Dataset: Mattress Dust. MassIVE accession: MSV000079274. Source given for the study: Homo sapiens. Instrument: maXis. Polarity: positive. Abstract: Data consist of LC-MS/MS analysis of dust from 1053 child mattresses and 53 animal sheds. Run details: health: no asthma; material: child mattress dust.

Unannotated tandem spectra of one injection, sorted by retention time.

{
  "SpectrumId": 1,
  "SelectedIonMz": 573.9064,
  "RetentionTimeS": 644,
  "msms": [[133.0851,100],[144.0762,78],[166.0885,55],[177.1115,82],[178.1160,50],[188.1013,49],[221.1405,52],[222.1339,47],[333.1898,48],[377.2128,56],[571.4189,34]]
}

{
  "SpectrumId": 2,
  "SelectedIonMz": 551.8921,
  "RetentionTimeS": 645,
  "msms": [[133.0866,100],[144.0755,53],[166.0890,55],[287.1482,63],[377.2174,79],[421.2475,69]]
}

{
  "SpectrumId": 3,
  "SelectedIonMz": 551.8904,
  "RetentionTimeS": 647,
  "msms": [[133.0842,100],[177.1100,100],[188.0981,43],[210.1126,38],[377.2135,52],[378.2092,30],[525.2803,34]]
}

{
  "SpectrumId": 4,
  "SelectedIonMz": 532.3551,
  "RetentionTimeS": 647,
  "msms": [[133.0864,6],[144.0752,10],[177.1118,6],[377.2093,6],[532.3552,100]]
}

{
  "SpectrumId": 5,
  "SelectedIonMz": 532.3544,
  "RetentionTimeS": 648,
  "msms": [[133.0845,5],[177.1111,10],[188.1007,4],[333.1829,7],[377.2093,5],[421.2368,4],[427.3036,4],[525.2870,4],[526.2951,3],[529.3430,3],[532.3538,100]]
}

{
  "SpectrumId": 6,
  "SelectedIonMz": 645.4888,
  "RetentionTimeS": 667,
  "msms": [[144.0742,1],[645.4888,100]]
}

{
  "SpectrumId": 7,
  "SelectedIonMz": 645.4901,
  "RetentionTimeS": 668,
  "msms": [[645.4893,100]]
}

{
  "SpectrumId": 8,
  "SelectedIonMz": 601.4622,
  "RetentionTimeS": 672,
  "msms": [[601.4638,100]]
}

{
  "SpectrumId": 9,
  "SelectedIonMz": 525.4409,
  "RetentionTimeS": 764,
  "msms": [[523.4236,10],[525.4382,100]]
}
